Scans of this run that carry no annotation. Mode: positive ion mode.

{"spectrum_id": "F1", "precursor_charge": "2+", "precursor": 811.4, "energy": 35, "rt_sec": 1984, "masses": [737.0, 680.2, 736.3, 788.5, 1165.5, 722.8, 666.1, 1164.5, 1222.6, 793.2], "heights": [100, 61, 30, 27, 18, 14, 12, 10, 9, 7]}

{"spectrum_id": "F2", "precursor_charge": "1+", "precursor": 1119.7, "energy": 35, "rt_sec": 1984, "masses": [506.3, 1075.9, 795.5, 911.0, 1059.5, 893.6, 957.4, 336.2, 682.1, 777.3], "heights": [100, 86, 50, 47, 37, 35, 33, 23, 23, 21]}

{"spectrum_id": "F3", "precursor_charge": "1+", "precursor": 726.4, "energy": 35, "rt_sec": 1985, "masses": [609.2, 682.4, 707.7, 708.3, 608.1, 320.3, 662.3, 576.4, 583.5, 685.4], "heights": [100, 42, 36, 30, 24, 20, 20, 17, 17, 12]}

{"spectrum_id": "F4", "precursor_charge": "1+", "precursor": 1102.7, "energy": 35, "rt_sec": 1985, "masses": [665.3, 666.3, 1084.7, 647.3, 1044.5, 485.4, 648.2, 486.3, 1083.6, 892.4], "heights": [100, 69, 27, 26, 21, 20, 19, 19, 15, 12]}

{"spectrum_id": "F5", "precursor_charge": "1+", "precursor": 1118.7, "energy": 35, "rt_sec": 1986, "masses": [956.2, 998.3, 777.2, 1100.7, 833.8, 1099.7, 956.8, 1008.8, 520.2, 392.1], "heights": [100, 72, 66, 55, 50, 50, 33, 29, 27, 27]}

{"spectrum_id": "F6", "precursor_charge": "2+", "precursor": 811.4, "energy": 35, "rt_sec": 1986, "masses": [736.7, 680.2, 737.5, 788.2, 1165.6, 1164.5, 681.0, 723.2, 666.5, 1222.7], "heights": [100, 45, 23, 19, 14, 12, 11, 11, 9, 6]}

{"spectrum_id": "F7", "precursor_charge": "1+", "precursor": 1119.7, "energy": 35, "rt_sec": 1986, "masses": [1117.9, 759.0, 719.9, 977.4, 1008.3, 637.4, 441.4, 657.4, 956.3, 567.4], "heights": [100, 68, 63, 36, 36, 29, 22, 20, 19, 14]}

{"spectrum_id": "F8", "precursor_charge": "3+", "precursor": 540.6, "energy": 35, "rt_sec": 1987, "masses": [736.4, 474.9, 499.3, 403.2, 296.2, 440.5, 342.4, 259.0, 522.5, 520.5], "heights": [100, 96, 65, 60, 58, 50, 42, 42, 40, 35]}

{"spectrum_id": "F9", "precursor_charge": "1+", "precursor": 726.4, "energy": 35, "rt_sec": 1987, "masses": [609.2, 608.5, 588.5, 618.3, 492.2, 369.3, 469.3, 703.0, 381.2, 406.0], "heights": [100, 21, 14, 13, 13, 12, 12, 12, 10, 9]}

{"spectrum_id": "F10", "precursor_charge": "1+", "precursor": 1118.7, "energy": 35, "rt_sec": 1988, "masses": [794.2, 955.9, 956.5, 1002.4, 1118.6, 372.2, 666.7, 1043.3, 1090.9, 535.1], "heights": [100, 92, 70, 55, 55, 51, 41, 39, 38, 32]}

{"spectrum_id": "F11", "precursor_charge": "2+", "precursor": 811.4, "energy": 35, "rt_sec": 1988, "masses": [736.7, 680.5, 737.4, 788.3, 1165.6, 679.8, 666.5, 793.6, 722.8, 1164.5], "heights": [100, 44, 24, 21, 18, 13, 11, 11, 11, 10]}

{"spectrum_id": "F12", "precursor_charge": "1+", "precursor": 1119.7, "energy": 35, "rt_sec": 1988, "masses": [993.1, 848.6, 1088.1, 794.3, 795.4, 1061.3, 662.5, 740.5, 682.9, 676.5], "heights": [100, 97, 86, 72, 68, 65, 53, 43, 36, 34]}

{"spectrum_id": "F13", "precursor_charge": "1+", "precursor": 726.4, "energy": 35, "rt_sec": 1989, "masses": [609.3, 707.8, 608.4, 627.2, 647.4, 585.2, 690.2, 651.3, 431.2, 384.8], "heights": [100, 41, 37, 24, 20, 20, 19, 18, 18, 15]}

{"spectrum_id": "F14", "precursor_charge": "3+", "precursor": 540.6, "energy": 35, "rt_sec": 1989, "masses": [736.4, 522.3, 1020.6, 419.6, 495.3, 339.3, 405.2, 252.2, 513.1, 520.9], "heights": [100, 26, 20, 20, 13, 12, 10, 9, 9, 8]}

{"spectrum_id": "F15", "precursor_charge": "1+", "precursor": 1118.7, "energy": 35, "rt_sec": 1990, "masses": [794.4, 1100.3, 633.2, 956.1, 423.0, 665.4], "heights": [100, 65, 57, 44, 36, 32]}

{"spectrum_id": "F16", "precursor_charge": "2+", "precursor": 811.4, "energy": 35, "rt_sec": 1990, "masses": [737.0, 680.1, 736.3, 788.1, 1164.6, 666.5, 722.7, 681.0, 1165.6, 793.2], "heights": [100, 61, 53, 22, 21, 15, 15, 14, 13, 11]}

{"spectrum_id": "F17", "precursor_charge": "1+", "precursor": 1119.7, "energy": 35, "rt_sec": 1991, "masses": [917.4, 812.2, 957.6, 1101.2, 640.2, 860.6, 1091.7, 666.2], "heights": [100, 78, 53, 47, 24, 20, 19, 12]}

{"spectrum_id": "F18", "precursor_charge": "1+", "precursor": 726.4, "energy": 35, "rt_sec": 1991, "masses": [609.5, 608.4, 545.5, 421.4, 632.6, 280.6, 222.1, 600.0, 509.2, 610.1], "heights": [100, 44, 28, 22, 22, 17, 17, 16, 14, 13]}

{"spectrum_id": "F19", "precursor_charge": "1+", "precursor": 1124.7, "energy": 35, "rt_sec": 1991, "masses": [1066.6, 1065.6, 1106.7, 1105.7, 995.5, 994.6], "heights": [100, 69, 25, 15, 6, 6]}

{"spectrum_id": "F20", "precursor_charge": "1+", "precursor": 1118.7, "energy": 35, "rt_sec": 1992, "masses": [794.5, 557.2, 907.2, 1100.1, 956.2, 615.4], "heights": [100, 60, 53, 48, 45, 20]}

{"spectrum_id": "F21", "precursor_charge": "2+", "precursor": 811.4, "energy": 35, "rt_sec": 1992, "masses": [737.0, 680.1, 736.3, 788.2, 1165.6, 1164.6, 723.0, 666.1, 680.9, 1222.5], "heights": [100, 60, 44, 24, 17, 16, 15, 13, 11, 9]}

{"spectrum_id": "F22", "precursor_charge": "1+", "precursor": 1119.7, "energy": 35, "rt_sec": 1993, "masses": [701.7, 737.2, 564.0, 411.9, 795.1, 792.6], "heights": [100, 64, 63, 56, 24, 12]}

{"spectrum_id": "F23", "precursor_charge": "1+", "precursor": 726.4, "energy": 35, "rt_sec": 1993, "masses": [609.0, 555.3, 652.2, 687.4, 709.5, 682.2, 708.4, 707.4, 685.5, 307.2], "heights": [100, 41, 33, 31, 30, 23, 20, 20, 19, 16]}

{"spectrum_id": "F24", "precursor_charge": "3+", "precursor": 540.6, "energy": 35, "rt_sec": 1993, "masses": [813.4, 495.3, 736.6, 523.0, 510.0, 427.5, 555.3, 433.9, 472.2, 310.1], "heights": [100, 89, 75, 59, 47, 44, 37, 29, 29, 26]}

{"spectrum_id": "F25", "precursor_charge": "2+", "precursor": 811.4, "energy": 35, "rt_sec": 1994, "masses": [736.6, 680.5, 679.9, 737.5, 788.2, 722.7, 666.1, 1165.5, 1164.5, 793.7], "heights": [100, 35, 27, 24, 16, 14, 13, 12, 11, 8]}

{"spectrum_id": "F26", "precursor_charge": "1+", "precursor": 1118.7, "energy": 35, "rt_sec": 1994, "masses": [956.6, 1074.1, 1091.5, 992.2, 1086.6, 1082.3, 736.3, 1100.9, 513.8, 488.2], "heights": [100, 98, 87, 64, 48, 48, 47, 35, 26, 17]}

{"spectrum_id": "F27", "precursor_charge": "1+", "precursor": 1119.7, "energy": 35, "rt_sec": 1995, "masses": [971.8, 910.0, 540.6, 1091.5, 662.7, 939.8, 600.4, 620.2, 580.6, 1061.6], "heights": [100, 57, 49, 42, 31, 27, 22, 18, 17, 17]}

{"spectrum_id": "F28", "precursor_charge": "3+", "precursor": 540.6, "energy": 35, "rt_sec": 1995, "masses": [736.4, 512.3, 341.5, 1038.5, 307.3, 940.6, 231.8, 483.2, 742.2, 451.2], "heights": [100, 47, 46, 41, 40, 39, 33, 31, 27, 27]}

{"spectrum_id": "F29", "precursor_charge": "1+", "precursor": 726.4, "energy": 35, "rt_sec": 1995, "masses": [609.3, 578.8, 571.5, 539.2, 686.5, 646.6, 365.6, 707.5, 716.4, 704.5], "heights": [100, 37, 36, 35, 30, 29, 28, 26, 23, 23]}

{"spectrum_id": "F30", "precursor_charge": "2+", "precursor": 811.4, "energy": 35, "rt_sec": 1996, "masses": [736.7, 680.2, 737.5, 1165.6, 788.3, 666.3, 722.8, 681.1, 1164.6, 728.0], "heights": [100, 59, 28, 19, 18, 12, 12, 11, 10, 8]}

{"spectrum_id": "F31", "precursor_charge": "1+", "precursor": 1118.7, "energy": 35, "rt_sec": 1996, "masses": [956.4, 794.9, 1100.4, 776.5, 667.7, 981.0, 892.7, 1075.7], "heights": [100, 57, 41, 32, 26, 16, 10, 8]}

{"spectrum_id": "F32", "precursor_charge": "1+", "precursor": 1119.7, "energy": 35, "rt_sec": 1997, "masses": [1059.4, 861.4, 758.6, 638.2, 1091.9], "heights": [100, 90, 50, 26, 23]}

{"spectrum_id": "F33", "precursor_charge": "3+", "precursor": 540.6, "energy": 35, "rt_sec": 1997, "masses": [522.7, 524.8, 404.4, 736.6, 308.1, 497.0, 327.4, 427.1, 413.4, 495.3], "heights": [100, 90, 70, 61, 57, 50, 45, 42, 39, 34]}

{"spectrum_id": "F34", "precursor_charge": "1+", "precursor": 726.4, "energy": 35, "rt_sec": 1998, "masses": [609.3, 608.6, 708.6, 685.5, 502.8, 489.8, 533.1, 680.6, 682.2, 235.2], "heights": [100, 46, 27, 27, 24, 21, 21, 18, 18, 18]}

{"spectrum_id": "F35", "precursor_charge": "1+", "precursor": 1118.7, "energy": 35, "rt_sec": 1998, "masses": [1091.7, 573.0, 505.3, 681.9, 666.1], "heights": [100, 29, 28, 17, 11]}

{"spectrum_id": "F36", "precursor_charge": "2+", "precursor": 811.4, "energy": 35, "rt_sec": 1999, "masses": [736.7, 680.5, 737.5, 679.8, 788.2, 722.7, 1164.5, 666.2, 1165.6, 1222.6], "heights": [100, 40, 26, 20, 18, 15, 14, 14, 13, 8]}

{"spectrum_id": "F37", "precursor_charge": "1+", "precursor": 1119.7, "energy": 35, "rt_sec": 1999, "masses": [1101.9, 732.2, 606.5, 1035.2, 722.7, 655.2], "heights": [100, 43, 30, 27, 27, 13]}

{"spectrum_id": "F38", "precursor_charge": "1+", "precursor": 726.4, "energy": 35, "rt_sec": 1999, "masses": [609.1, 595.6, 630.9, 703.3, 710.8, 694.0, 690.1, 608.1, 563.1, 685.3], "heights": [100, 58, 21, 17, 16, 15, 14, 14, 14, 13]}

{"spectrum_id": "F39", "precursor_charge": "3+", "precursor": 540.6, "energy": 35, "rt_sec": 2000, "masses": [440.4, 309.4, 453.6, 397.1, 499.3, 513.3, 523.4, 408.0, 679.8, 366.9], "heights": [100, 54, 49, 43, 37, 37, 35, 33, 30, 28]}

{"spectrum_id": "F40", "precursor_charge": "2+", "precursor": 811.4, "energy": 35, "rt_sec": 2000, "masses": [736.7, 680.2, 737.5, 1165.5, 788.2, 666.3, 722.7, 681.0, 793.6, 1164.6], "heights": [100, 57, 27, 19, 18, 15, 14, 12, 12, 11]}

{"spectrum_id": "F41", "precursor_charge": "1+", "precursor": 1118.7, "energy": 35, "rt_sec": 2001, "masses": [956.2, 908.6, 973.7, 1101.6], "heights": [100, 73, 57, 29]}

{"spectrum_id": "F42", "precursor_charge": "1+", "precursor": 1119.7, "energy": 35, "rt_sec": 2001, "masses": [974.2, 1091.6, 677.0, 666.5], "heights": [100, 80, 66, 23]}

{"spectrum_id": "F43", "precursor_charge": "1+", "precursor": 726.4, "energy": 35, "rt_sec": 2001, "masses": [609.4, 608.5, 396.3, 654.2, 708.1, 627.4, 685.6, 641.8, 667.5, 651.9], "heights": [100, 51, 37, 30, 29, 28, 28, 26, 25, 20]}

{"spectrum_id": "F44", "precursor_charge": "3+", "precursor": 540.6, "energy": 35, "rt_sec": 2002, "masses": [490.9, 388.4, 736.6, 522.5, 784.7, 523.3, 446.2, 690.2, 407.3, 415.0], "heights": [100, 90, 75, 68, 48, 42, 37, 37, 35, 33]}

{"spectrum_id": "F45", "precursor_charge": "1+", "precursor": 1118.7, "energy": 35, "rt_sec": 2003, "masses": [1100.3, 993.8, 872.2, 881.6, 682.6, 920.4, 544.5, 667.1, 1101.0, 957.1], "heights": [100, 92, 72, 72, 69, 56, 46, 36, 23, 23]}

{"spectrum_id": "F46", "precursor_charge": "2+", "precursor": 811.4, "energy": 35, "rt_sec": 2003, "masses": [736.7, 680.2, 737.5, 788.5, 681.0, 1165.6, 722.7, 666.5, 1164.6, 793.6], "heights": [100, 49, 29, 20, 17, 17, 14, 12, 11, 9]}

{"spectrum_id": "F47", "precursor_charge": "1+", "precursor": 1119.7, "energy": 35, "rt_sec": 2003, "masses": [1051.5, 957.4, 672.6, 1092.0, 795.3, 939.1, 705.6], "heights": [100, 60, 28, 28, 27, 21, 13]}

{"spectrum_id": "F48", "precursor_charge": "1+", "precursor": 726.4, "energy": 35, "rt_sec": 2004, "masses": [609.3, 707.7, 488.4, 662.3, 698.7, 549.0, 516.2, 554.5, 627.4, 703.1], "heights": [100, 36, 27, 26, 22, 18, 17, 16, 16, 15]}

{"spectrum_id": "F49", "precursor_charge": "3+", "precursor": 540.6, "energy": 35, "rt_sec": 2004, "masses": [736.5, 512.3, 386.7, 327.2, 404.1, 737.2, 497.8, 307.9, 522.6, 389.2], "heights": [100, 85, 72, 70, 67, 65, 62, 62, 59, 51]}

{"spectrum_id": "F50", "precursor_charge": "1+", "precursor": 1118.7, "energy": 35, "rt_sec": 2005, "masses": [859.2, 892.3, 988.4, 502.7, 810.2, 1006.5], "heights": [100, 94, 54, 39, 28, 23]}

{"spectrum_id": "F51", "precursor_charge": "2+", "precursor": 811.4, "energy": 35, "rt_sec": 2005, "masses": [736.6, 680.1, 737.5, 788.1, 1164.5, 722.6, 1165.5, 666.1, 681.0, 793.2], "heights": [100, 54, 20, 16, 16, 12, 11, 11, 9, 8]}

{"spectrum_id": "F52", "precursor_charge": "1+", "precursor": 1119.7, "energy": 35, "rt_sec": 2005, "masses": [1101.1, 809.5, 1077.8, 1041.5, 779.7, 939.6, 1008.5, 1091.4, 986.4, 722.3], "heights": [100, 52, 40, 32, 31, 19, 13, 13, 10, 10]}

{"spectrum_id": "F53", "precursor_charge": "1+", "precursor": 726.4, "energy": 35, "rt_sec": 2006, "masses": [609.3, 608.5, 664.8, 631.7, 487.1, 466.3, 418.4, 661.8, 703.0, 709.6], "heights": [100, 68, 20, 19, 14, 8, 7, 7, 6, 6]}

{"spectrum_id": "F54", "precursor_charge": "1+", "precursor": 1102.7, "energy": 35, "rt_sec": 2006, "masses": [665.3, 666.4, 1084.6, 1044.5, 648.3, 647.3, 486.3, 485.3, 607.3, 1083.6], "heights": [100, 75, 41, 27, 27, 25, 23, 22, 13, 13]}

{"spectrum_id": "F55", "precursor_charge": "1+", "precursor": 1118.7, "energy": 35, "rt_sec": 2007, "masses": [956.6, 902.0, 667.4, 749.5, 909.2, 483.1, 795.1, 933.0, 990.5, 877.3], "heights": [100, 78, 59, 45, 45, 43, 43, 32, 16, 10]}

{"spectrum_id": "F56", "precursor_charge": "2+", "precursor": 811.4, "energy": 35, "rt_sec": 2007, "masses": [736.7, 680.5, 737.4, 679.8, 788.2, 1164.5, 1165.5, 666.6, 722.7, 1222.6], "heights": [100, 37, 22, 20, 16, 14, 13, 10, 9, 7]}

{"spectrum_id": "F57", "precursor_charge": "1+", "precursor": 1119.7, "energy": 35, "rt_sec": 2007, "masses": [1077.1, 777.4, 957.2, 1102.1, 1061.9, 795.5, 1092.8, 1101.3, 892.0, 936.3], "heights": [100, 58, 50, 50, 43, 26, 19, 13, 9, 8]}

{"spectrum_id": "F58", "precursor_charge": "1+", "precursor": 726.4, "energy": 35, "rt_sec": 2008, "masses": [609.4, 708.3, 707.4, 608.0, 685.4, 703.2, 571.2, 253.5, 626.3, 327.6], "heights": [100, 29, 27, 25, 23, 19, 19, 14, 12, 12]}

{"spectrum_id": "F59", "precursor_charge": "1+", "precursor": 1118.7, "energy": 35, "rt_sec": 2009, "masses": [486.4, 1100.4, 794.6, 956.5, 823.5, 1102.5, 938.3, 753.3], "heights": [100, 74, 57, 54, 43, 36, 34, 14]}

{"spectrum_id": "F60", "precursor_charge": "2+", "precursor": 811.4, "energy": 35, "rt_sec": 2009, "masses": [737.0, 736.3, 680.5, 679.7, 788.1, 722.7, 1165.5, 1164.5, 666.0, 793.7], "heights": [100, 76, 54, 31, 25, 23, 19, 19, 16, 11]}

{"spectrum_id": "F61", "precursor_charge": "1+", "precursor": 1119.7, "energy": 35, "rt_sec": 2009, "masses": [796.6, 1083.4, 962.4, 1031.5, 479.5, 1075.6, 915.8, 674.5, 938.3, 950.8], "heights": [100, 83, 80, 49, 32, 30, 28, 22, 22, 19]}

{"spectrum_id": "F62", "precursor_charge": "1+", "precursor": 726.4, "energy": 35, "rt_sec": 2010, "masses": [609.3, 608.1, 685.5, 671.6, 708.2, 703.0, 640.1, 680.2, 578.2, 364.2], "heights": [100, 15, 14, 13, 13, 12, 11, 7, 7, 6]}

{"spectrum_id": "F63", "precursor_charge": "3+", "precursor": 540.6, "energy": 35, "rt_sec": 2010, "masses": [491.3, 523.2, 542.6, 457.4, 406.4, 360.9, 373.1, 522.4, 341.3, 736.5], "heights": [100, 72, 40, 39, 38, 30, 30, 29, 24, 23]}

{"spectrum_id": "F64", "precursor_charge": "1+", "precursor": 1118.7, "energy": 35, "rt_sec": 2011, "masses": [1100.8, 1060.4, 956.0, 938.3, 487.7, 357.4, 1064.5, 681.4, 666.7], "heights": [100, 39, 25, 24, 23, 17, 13, 12, 12]}

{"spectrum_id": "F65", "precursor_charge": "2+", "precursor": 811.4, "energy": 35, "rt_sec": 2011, "masses": [736.8, 680.2, 737.5, 1165.6, 666.3, 788.3, 681.0, 1164.5, 722.7, 793.4], "heights": [100, 43, 37, 21, 20, 17, 16, 11, 10, 9]}

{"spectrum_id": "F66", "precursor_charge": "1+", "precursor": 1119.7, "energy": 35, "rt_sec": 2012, "masses": [957.2, 883.1, 773.7, 957.9, 955.4, 890.4, 622.5, 969.3, 491.3, 821.4], "heights": [100, 82, 53, 42, 42, 37, 36, 29, 20, 17]}

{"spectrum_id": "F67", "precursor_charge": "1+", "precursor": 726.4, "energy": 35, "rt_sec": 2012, "masses": [609.2, 685.3, 608.3, 707.6, 592.1, 595.3, 614.5, 408.4, 468.1, 569.4], "heights": [100, 32, 24, 18, 16, 16, 14, 11, 11, 10]}

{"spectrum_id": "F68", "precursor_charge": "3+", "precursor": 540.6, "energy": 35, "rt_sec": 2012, "masses": [736.4, 737.0, 491.4, 525.7, 509.8, 679.8], "heights": [100, 30, 18, 7, 6, 4]}

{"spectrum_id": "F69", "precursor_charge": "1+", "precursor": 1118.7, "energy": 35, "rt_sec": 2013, "masses": [794.5, 956.1, 1099.6, 666.0, 667.5, 848.6, 938.6, 1100.8, 792.4], "heights": [100, 92, 63, 29, 29, 16, 15, 11, 10]}

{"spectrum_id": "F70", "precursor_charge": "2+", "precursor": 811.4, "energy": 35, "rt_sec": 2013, "masses": [736.7, 680.2, 737.5, 788.3, 666.2, 1165.5, 722.8, 1164.5, 681.0, 1066.5], "heights": [100, 42, 24, 19, 16, 15, 13, 12, 10, 8]}

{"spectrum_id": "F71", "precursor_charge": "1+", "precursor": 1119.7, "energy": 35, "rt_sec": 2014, "masses": [781.4, 819.9, 649.4, 816.8, 608.6, 686.6, 957.5, 672.6, 777.2, 688.9], "heights": [100, 53, 49, 46, 41, 28, 27, 26, 20, 15]}

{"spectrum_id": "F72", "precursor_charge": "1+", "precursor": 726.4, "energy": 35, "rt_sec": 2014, "masses": [609.4, 685.7, 608.5, 413.2, 708.3, 684.1, 497.2, 636.3, 381.4, 598.2], "heights": [100, 69, 49, 30, 26, 23, 17, 15, 14, 14]}

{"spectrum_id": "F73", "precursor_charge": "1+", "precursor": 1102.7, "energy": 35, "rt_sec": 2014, "masses": [665.3, 666.3, 1084.6, 648.3, 485.3, 647.3, 486.3, 1044.5, 1083.6, 1043.4], "heights": [100, 93, 44, 31, 30, 27, 21, 21, 18, 11]}

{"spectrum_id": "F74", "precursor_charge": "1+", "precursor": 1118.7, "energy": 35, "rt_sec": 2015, "masses": [956.5, 794.5, 1100.5, 360.5, 621.2, 488.5, 939.0, 486.1, 705.4], "heights": [100, 88, 43, 18, 16, 15, 13, 10, 8]}

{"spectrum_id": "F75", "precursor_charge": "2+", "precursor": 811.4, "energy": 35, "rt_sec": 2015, "masses": [736.6, 680.5, 679.8, 737.5, 788.2, 722.6, 1164.6, 666.1, 1165.6, 793.2], "heights": [100, 33, 27, 22, 18, 15, 14, 11, 11, 7]}

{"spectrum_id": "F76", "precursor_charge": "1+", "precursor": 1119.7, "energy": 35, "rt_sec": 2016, "masses": [1091.9, 794.6, 795.5, 957.3, 861.3, 1076.7, 1101.4, 430.3, 674.6, 781.3], "heights": [100, 34, 31, 27, 20, 19, 19, 17, 17, 11]}

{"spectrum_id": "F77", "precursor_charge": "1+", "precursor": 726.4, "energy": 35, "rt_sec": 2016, "masses": [609.4, 707.4, 681.4, 581.6, 708.2, 703.5, 709.8, 500.2, 689.4, 608.3], "heights": [100, 34, 32, 22, 21, 19, 18, 18, 12, 8]}

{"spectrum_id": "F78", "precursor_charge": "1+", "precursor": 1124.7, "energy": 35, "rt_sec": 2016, "masses": [1066.6, 1065.7, 1106.6, 1105.6, 994.6, 995.6, 1038.6], "heights": [100, 97, 25, 21, 7, 7, 4]}

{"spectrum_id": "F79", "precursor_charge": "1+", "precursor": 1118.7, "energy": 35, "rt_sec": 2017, "masses": [956.4, 794.0, 794.6, 339.3, 938.6, 1021.6, 836.5, 609.3, 936.2, 751.2], "heights": [100, 33, 27, 20, 17, 14, 13, 12, 12, 11]}

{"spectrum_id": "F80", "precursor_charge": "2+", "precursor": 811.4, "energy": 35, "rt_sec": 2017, "masses": [736.6, 680.1, 788.2, 737.4, 1164.6, 722.8, 1165.5, 681.0, 666.5, 1065.5], "heights": [100, 55, 16, 15, 15, 12, 10, 8, 8, 6]}

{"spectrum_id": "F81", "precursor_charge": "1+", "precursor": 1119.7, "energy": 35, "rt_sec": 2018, "masses": [957.3, 795.4, 666.1, 1047.5, 956.3, 716.6, 910.8, 818.8, 1101.0, 664.4], "heights": [100, 70, 27, 20, 18, 12, 11, 11, 9, 5]}

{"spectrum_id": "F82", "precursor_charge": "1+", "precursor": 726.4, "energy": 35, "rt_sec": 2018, "masses": [609.2, 608.2, 695.8, 494.5, 709.6, 707.1, 486.0, 455.3, 628.8, 672.1], "heights": [100, 69, 41, 36, 30, 27, 19, 18, 18, 17]}

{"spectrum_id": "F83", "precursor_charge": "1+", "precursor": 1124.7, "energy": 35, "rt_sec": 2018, "masses": [1066.6, 1065.7, 1106.7, 1105.7, 994.6, 995.6, 1038.7], "heights": [100, 80, 24, 18, 6, 6, 5]}

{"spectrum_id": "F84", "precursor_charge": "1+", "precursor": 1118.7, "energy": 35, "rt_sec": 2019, "masses": [956.3, 794.4, 705.4, 902.6, 771.5, 759.5, 884.9, 818.7, 655.2, 920.4], "heights": [100, 41, 11, 11, 10, 9, 7, 7, 6, 5]}

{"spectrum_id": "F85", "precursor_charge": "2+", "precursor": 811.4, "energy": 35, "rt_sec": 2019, "masses": [736.7, 680.6, 679.8, 737.5, 788.1, 722.7, 1165.5, 1164.5, 789.1, 666.6], "heights": [100, 34, 24, 24, 16, 15, 13, 11, 8, 8]}

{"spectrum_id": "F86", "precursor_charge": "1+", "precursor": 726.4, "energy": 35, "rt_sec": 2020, "masses": [609.5, 608.6, 703.1, 685.7, 681.8, 710.2, 709.5, 532.5, 501.7, 349.1], "heights": [100, 59, 18, 18, 16, 15, 13, 13, 12, 10]}

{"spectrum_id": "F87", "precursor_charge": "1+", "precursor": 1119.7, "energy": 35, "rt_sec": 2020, "masses": [795.3, 957.3, 794.2, 956.6, 787.3, 1065.5, 776.2, 988.4, 921.4, 873.4], "heights": [100, 86, 59, 53, 21, 19, 15, 14, 14, 14]}

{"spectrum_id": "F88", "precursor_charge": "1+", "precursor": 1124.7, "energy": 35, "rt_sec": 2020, "masses": [1066.7, 1065.7, 1106.6, 1105.6, 994.6, 995.6], "heights": [100, 80, 26, 18, 7, 7]}

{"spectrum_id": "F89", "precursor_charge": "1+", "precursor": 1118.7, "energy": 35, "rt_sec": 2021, "masses": [956.4, 794.4, 687.3, 1101.9, 776.8, 959.3, 705.4, 836.5, 938.5, 373.1], "heights": [100, 90, 15, 13, 11, 10, 8, 7, 6, 6]}

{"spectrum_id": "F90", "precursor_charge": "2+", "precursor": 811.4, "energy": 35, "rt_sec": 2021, "masses": [736.6, 680.5, 679.8, 737.5, 1164.5, 788.0, 666.1, 1165.6, 722.9, 793.2], "heights": [100, 32, 27, 19, 17, 16, 10, 10, 8, 6]}

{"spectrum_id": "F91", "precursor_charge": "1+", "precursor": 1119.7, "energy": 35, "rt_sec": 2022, "masses": [795.2, 957.4, 837.2, 763.6, 1083.3, 921.4, 962.6, 777.4, 1087.1, 948.4], "heights": [100, 88, 43, 31, 29, 29, 25, 24, 23, 23]}

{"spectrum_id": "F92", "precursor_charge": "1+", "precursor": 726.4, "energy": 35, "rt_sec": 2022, "masses": [609.2, 709.1, 685.2, 608.4, 690.2, 719.7, 564.0, 671.8, 640.4, 579.1], "heights": [100, 79, 78, 68, 65, 56, 50, 47, 39, 39]}

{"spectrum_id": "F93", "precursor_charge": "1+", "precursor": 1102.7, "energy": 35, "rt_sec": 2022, "masses": [665.3, 666.3, 1084.7, 647.2, 648.4, 485.3, 1044.5, 486.2, 1083.9, 892.5], "heights": [100, 83, 39, 34, 28, 28, 26, 22, 20, 14]}

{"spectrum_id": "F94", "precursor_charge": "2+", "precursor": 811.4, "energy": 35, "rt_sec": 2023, "masses": [736.7, 680.2, 737.5, 788.3, 1165.5, 666.3, 722.9, 681.0, 1164.5, 1222.6], "heights": [100, 54, 27, 19, 19, 15, 13, 12, 10, 9]}

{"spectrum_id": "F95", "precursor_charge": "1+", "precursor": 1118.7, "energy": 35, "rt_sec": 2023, "masses": [956.4, 794.6, 920.6, 692.2, 654.4, 938.2, 836.6, 775.6, 1100.6, 776.4], "heights": [100, 87, 24, 14, 13, 13, 10, 9, 7, 6]}

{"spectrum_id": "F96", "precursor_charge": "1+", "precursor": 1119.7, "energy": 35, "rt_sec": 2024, "masses": [957.5, 795.2, 861.3, 777.6, 673.3, 608.9, 956.1, 849.4, 1099.4, 1083.1], "heights": [100, 39, 26, 23, 21, 21, 20, 17, 17, 14]}

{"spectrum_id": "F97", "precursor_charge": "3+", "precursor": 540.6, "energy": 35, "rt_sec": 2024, "masses": [736.7, 497.8, 491.3, 525.6, 510.0], "heights": [100, 8, 5, 5, 5]}

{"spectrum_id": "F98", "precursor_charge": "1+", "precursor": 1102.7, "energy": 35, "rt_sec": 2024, "masses": [665.3, 666.4, 1084.5, 647.3, 486.3, 485.4, 648.4, 1083.5, 1044.7, 1043.2], "heights": [100, 67, 36, 33, 23, 21, 18, 15, 11, 9]}

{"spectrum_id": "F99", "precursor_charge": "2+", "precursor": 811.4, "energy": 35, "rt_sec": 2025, "masses": [737.0, 736.4, 680.6, 679.8, 1164.5, 1165.6, 722.8, 666.1, 788.6, 788.0], "heights": [100, 66, 57, 31, 20, 19, 18, 18, 14, 14]}

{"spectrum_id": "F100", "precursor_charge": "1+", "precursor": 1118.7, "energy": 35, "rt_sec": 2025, "masses": [956.3, 793.9, 794.5, 1100.5, 1091.0, 920.4, 902.6, 836.4], "heights": [100, 40, 33, 29, 15, 13, 12, 10]}
